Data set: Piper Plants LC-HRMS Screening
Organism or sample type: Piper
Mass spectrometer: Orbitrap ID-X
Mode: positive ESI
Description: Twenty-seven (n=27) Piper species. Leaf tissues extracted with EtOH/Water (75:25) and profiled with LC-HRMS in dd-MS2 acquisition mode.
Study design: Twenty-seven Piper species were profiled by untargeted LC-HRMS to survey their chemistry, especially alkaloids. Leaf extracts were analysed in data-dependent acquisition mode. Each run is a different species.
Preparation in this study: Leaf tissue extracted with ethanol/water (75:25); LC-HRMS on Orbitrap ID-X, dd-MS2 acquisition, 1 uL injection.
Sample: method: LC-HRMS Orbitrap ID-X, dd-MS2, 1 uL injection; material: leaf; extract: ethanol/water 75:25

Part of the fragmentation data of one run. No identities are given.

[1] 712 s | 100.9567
HIGH (33-100%)	59.0603
MID (8-33%)	60.0443
LOW (0-8%)	58.0287, 59.0320

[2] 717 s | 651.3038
HIGH (33-100%)	298.1077, 376.1917, 651.3098
MID (8-33%)	283.0844, 309.0997, 324.1233
LOW (0-8%)	117.1076, 179.9632, 298.1411, 572.8757

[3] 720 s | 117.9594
HIGH (33-100%)	58.0654, 59.0732
LOW (0-8%)	76.9333, 95.0497

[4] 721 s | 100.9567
HIGH (33-100%)	59.0602
MID (8-33%)	60.0442
LOW (0-8%)	55.0542, 58.0287

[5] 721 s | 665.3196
HIGH (33-100%)	312.1214, 376.1891
MID (8-33%)	297.0983, 298.1046, 367.2358, 390.2049, 665.3191
LOW (0-8%)	165.0582, 173.1472, 248.8008, 548.6192

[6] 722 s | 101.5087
HIGH (33-100%)	59.0603
MID (8-33%)	60.0443
LOW (0-8%)	55.3101, 57.8073, 80.7712

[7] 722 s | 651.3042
HIGH (33-100%)	298.1054, 376.1882
MID (8-33%)	651.3021
LOW (0-8%)	259.1418, 283.0820

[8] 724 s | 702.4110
HIGH (33-100%)	276.1281, 288.2012
MID (8-33%)	98.0614, 135.0462, 147.1192, 171.1198, 175.1148, 189.1304, 205.0531, 217.1261, 260.2050, 359.2752
LOW (0-8%)	91.0554, 107.0504, 114.0930, 131.0872, 140.1090, 154.1243, 157.1029, 161.0613, 165.0572, 173.1340, 182.1567, 199.1148, 246.1891, 247.9611, 270.1888, 288.1632, 382.2444, 391.8102, 657.3626

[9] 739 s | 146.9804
HIGH (33-100%)	64.9275
MID (8-33%)	105.9544
LOW (0-8%)	79.0545, 123.9652

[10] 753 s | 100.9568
HIGH (33-100%)	59.0602
MID (8-33%)	60.0443
LOW (0-8%)	55.0544, 58.0288

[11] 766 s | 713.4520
HIGH (33-100%)	356.2278
MID (8-33%)	98.0613, 135.0459, 358.2438
LOW (0-8%)	84.0818, 356.1739, 358.1926

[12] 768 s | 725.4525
HIGH (33-100%)	86.0976, 112.0774, 135.0463, 368.2289
MID (8-33%)	84.0820, 98.0978, 255.1426, 358.2441
LOW (0-8%)	91.0556, 131.0513, 133.1035, 140.1095, 161.0626, 161.0986, 173.0632, 175.0787, 187.0782, 189.0941, 215.1108, 225.1321, 227.1112, 241.1269, 246.1898, 265.1278, 283.1385, 368.1480

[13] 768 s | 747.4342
HIGH (33-100%)	380.2273, 390.2110
MID (8-33%)	83.0864, 95.0869, 98.0611, 135.0459
LOW (0-8%)	86.0971, 92.0421, 97.1026, 121.1019, 135.0355, 152.1883, 386.2996, 423.8023, 485.9838, 604.5485

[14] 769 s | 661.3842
HIGH (33-100%)	264.2321, 292.2275
MID (8-33%)	205.0495, 276.1233, 363.3004
LOW (0-8%)	98.0598, 165.0544, 274.2166

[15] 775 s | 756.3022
HIGH (33-100%)	184.0736, 547.2353, 607.2568
MID (8-33%)	86.0963, 162.0548, 281.1296, 529.2192, 531.2348, 534.2266, 575.2286, 589.2106, 591.2244, 621.2380, 623.2452, 649.2310
LOW (0-8%)	179.0227, 279.1136, 488.1795, 498.7791, 500.1902, 503.2422, 519.2446, 532.2095, 563.2266, 619.1809

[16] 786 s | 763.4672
HIGH (33-100%)	135.0441, 382.2390
MID (8-33%)	98.0599, 161.0599
LOW (0-8%)	131.0493, 140.1070, 147.1170, 154.1227, 173.0598, 175.0757, 185.0966, 187.0759, 189.1279, 201.0913, 215.1077, 227.1073, 229.1234, 260.2023, 269.1543, 274.1446, 311.1645

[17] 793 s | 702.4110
HIGH (33-100%)	205.0543, 276.1298, 382.2474
MID (8-33%)	98.0621, 135.0469, 231.0705, 302.1463, 380.2314
LOW (0-8%)	84.0821, 98.0539, 135.0344, 165.0583, 205.0306, 276.0922, 283.1737, 290.1430, 356.2274, 558.2891

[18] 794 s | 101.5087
HIGH (33-100%)	59.0602
MID (8-33%)	55.0541, 60.0443

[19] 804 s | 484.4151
HIGH (33-100%)	484.4195
MID (8-33%)	86.0966, 89.0599, 101.0710, 133.0870, 135.0450
LOW (0-8%)	91.0290, 98.0597, 111.1175, 144.0363, 168.1026, 194.1176

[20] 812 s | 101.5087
HIGH (33-100%)	59.0603
MID (8-33%)	60.0443
LOW (0-8%)	53.0827

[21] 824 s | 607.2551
HIGH (33-100%)	520.2463, 548.2420, 580.2687
MID (8-33%)	475.2129
LOW (0-8%)	446.2106, 447.2168, 448.2255, 474.2101, 476.2215, 488.2197, 502.2360, 507.2380, 519.2421, 547.2387, 549.2476, 562.2575, 576.2336, 579.2642, 590.2543

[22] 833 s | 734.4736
HIGH (33-100%)	292.2639, 320.2584
MID (8-33%)	205.0500, 276.1237, 391.3316
LOW (0-8%)	165.0551, 184.0737, 302.2486, 414.2985

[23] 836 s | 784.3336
HIGH (33-100%)	184.0733, 575.2639
MID (8-33%)	635.2828
LOW (0-8%)	86.0962, 225.1387, 386.1859, 412.1659, 487.2091, 489.2275, 501.2248, 502.2007, 529.2225, 547.2360, 575.3702, 603.2588

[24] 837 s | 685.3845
HIGH (33-100%)	205.0497, 276.1235
MID (8-33%)	98.0600, 135.0441, 410.2695
LOW (0-8%)	84.0806, 161.0598, 165.0550, 231.0658, 302.1390, 339.1956, 396.2543, 408.2536

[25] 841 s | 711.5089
HIGH (33-100%)	384.2607
MID (8-33%)	98.0614, 135.0462, 328.2693
LOW (0-8%)	81.0709, 84.0819, 95.0868, 126.0931, 133.1034, 189.1670, 313.1858, 384.1755, 384.2007

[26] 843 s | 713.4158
HIGH (33-100%)	98.0613, 328.2692
MID (8-33%)	273.1901, 344.2639, 386.2763
LOW (0-8%)	81.0709, 84.0819, 91.0553, 93.0713, 95.0868, 105.0714, 107.0872, 109.1022, 119.0872, 121.1028, 126.0932, 131.0873, 133.1032, 135.0461, 135.1189, 145.1032, 147.1193, 159.1190, 173.1354, 189.1670, 205.0529, 206.1577, 215.1833, 229.1995, 245.1938, 264.2352, 276.1278, 316.2692, 328.2027, 328.2211, 415.3396

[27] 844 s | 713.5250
HIGH (33-100%)	98.0614, 273.1901, 328.2692, 344.2641
MID (8-33%)	126.0930, 135.0462, 205.0527, 245.1948, 276.1280, 316.2685, 386.2761, 415.3397
LOW (0-8%)	81.0710, 91.0553, 93.0712, 95.0864, 105.0710, 107.0503, 107.0866, 109.1020, 119.0868, 121.1026, 131.0879, 133.0661, 133.1027, 140.1091, 145.1023, 147.0467, 147.0824, 165.0576, 171.1184, 203.1817, 213.1686, 227.1821, 231.1775, 431.9045

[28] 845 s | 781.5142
HIGH (33-100%)	396.2533
MID (8-33%)	135.0436, 386.2689
LOW (0-8%)	86.0960, 112.0752, 161.0592, 175.0751, 184.0729, 283.1692, 313.1803

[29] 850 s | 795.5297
HIGH (33-100%)	386.2700
MID (8-33%)	98.0599, 135.0439, 410.2697
LOW (0-8%)	113.9208, 122.9971, 128.9697, 146.1637, 173.0591, 192.9521, 393.3732

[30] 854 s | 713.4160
HIGH (33-100%)	98.0614, 135.0462, 410.2765
MID (8-33%)	161.0623, 304.2692
LOW (0-8%)	81.0711, 84.0819, 86.0976, 93.0713, 95.0868, 121.1029, 131.0512, 133.1032, 135.1189, 140.1091, 149.1347, 154.1250, 166.1256, 168.1414, 175.0784, 187.0786, 201.0942, 208.1730, 215.1104, 215.1831, 222.1895, 229.1261, 288.2372, 316.2688, 339.2013, 344.2641, 410.1815, 410.2117

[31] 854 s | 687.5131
HIGH (33-100%)	278.2481
MID (8-33%)	98.0597, 135.0437, 410.2695
LOW (0-8%)	166.0860, 205.0488, 276.1227, 277.1275

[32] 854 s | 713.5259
HIGH (33-100%)	98.0613, 135.0461, 410.2763
MID (8-33%)	161.0623, 304.2690
LOW (0-8%)	81.0709, 84.0819, 86.0975, 93.0712, 95.0868, 107.0869, 121.1028, 126.0931, 131.0512, 135.1189, 140.1091, 149.1345, 154.1250, 166.1252, 168.1413, 175.0783, 182.1572, 187.0783, 191.1826, 201.0944, 215.1105, 215.1833, 222.1891, 233.1943, 288.2379, 339.2013, 344.2640, 410.1818, 410.2113

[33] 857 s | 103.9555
HIGH (33-100%)	58.0653, 60.0810, 62.9293

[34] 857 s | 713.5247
HIGH (33-100%)	98.0613, 135.0460, 304.2691, 410.2763
MID (8-33%)	135.1184, 161.0624
LOW (0-8%)	81.0706, 84.0815, 93.0711, 107.0869, 127.0392, 131.0502, 140.1086, 140.9296, 149.1339, 154.1245, 175.0775, 211.2610, 215.1105, 262.2878, 288.2374, 410.2116, 680.4281

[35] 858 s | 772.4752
HIGH (33-100%)	137.0594, 277.1801
MID (8-33%)	111.0436, 203.1793, 231.1745, 249.1848, 295.1909, 320.2220, 337.2737, 613.4465
LOW (0-8%)	95.0851, 107.0853, 109.1009, 121.1009, 123.1165, 125.0592, 133.1011, 135.1165, 147.1168, 149.0959, 149.1322, 161.0958, 161.1325, 163.1114, 165.0906, 175.1116, 179.1068, 193.1228, 213.1640, 221.1899, 241.1593, 263.2372, 306.2812, 351.2166

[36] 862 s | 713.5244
HIGH (33-100%)	135.0461, 304.2690, 410.2762
MID (8-33%)	84.0819, 98.0613, 161.0622, 339.2013, 341.2172
LOW (0-8%)	81.0709, 107.0869, 126.0928, 131.0512, 175.0782, 288.2380, 304.2275, 311.2052, 410.1821, 410.2123

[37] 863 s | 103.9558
HIGH (33-100%)	62.9293
MID (8-33%)	58.0654, 60.0811
LOW (0-8%)	57.0107

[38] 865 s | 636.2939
HIGH (33-100%)	477.2277, 577.2801
MID (8-33%)	462.2042, 476.2175, 562.2523, 622.2725
LOW (0-8%)	448.1885, 449.2344, 475.2122, 489.2294, 531.2375, 533.2547, 536.2371, 548.2421, 549.2706, 608.2582, 620.2924

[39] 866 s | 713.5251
HIGH (33-100%)	304.2692, 410.2764
MID (8-33%)	84.0819, 98.0614, 135.0462, 339.2014
LOW (0-8%)	126.0932, 131.0509, 161.0623, 311.2063, 341.2169, 344.2638, 410.1825, 410.2112

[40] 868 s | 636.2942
HIGH (33-100%)	475.2132, 607.2557
MID (8-33%)	98.0597, 235.0613, 236.0637, 306.1357, 307.1381, 535.2366, 547.2352, 619.2972, 621.2705, 636.2992
LOW (0-8%)	84.9450, 255.9787, 331.2855, 337.3463, 468.4735, 478.2461, 561.2507, 579.2295, 624.4727
